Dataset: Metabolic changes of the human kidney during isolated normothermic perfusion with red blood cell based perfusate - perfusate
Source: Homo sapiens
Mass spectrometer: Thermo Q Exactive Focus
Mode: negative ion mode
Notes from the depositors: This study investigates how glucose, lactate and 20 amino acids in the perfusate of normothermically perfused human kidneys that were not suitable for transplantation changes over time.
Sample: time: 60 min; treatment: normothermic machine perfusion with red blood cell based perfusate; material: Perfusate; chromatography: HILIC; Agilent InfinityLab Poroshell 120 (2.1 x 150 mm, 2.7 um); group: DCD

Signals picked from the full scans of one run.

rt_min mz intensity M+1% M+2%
12.53 171.986 1.3e5 - -
12.53 330.989 1.2e5 - -
12.53 96.977 1.0e5 - -
12.53 450.913 8.2e4 - -
12.53 307.002 6.6e4 - -
12.53 532.916 6.5e4 - -
12.53 712.914 6.2e4 - -
12.53 584.886 5.5e4 - -
12.53 244.962 4.6e4 - -
12.53 304.880 4.6e4 - -
12.53 463.045 4.1e4 - -
12.54 766.856 1.4e5 - -
12.54 407.947 1.0e5 - -
12.54 542.832 8.4e4 - -
12.54 111.947 5.2e4 - -
12.54 443.951 3.0e5 - -
12.54 342.894 1.1e5 - -
12.54 670.010 1.1e5 - -
12.54 222.930 9.6e4 - -
12.54 462.880 8.7e4 - -
12.54 460.930 7.8e4 - -
12.54 123.021 5.2e4 - -
12.55 373.010 2.4e5 - -
12.55 329.987 2.1e5 - -
12.55 183.013 2.1e5 - -
12.55 684.855 2.0e5 - -
12.55 265.016 1.7e5 - -
12.55 232.965 1.6e5 - -
12.55 488.890 1.5e5 - -
12.55 591.023 1.3e5 - -
12.55 630.913 1.0e5 - -
12.55 629.937 9.7e4 - -
12.55 455.013 9.5e4 - -
12.55 575.996 8.1e4 - -
12.55 516.922 7.5e4 - -
12.55 466.908 6.0e4 - -
12.55 444.926 5.9e4 - -
12.55 585.884 5.7e4 - -
12.55 260.998 5.7e4 - -
12.55 174.002 5.6e4 - -
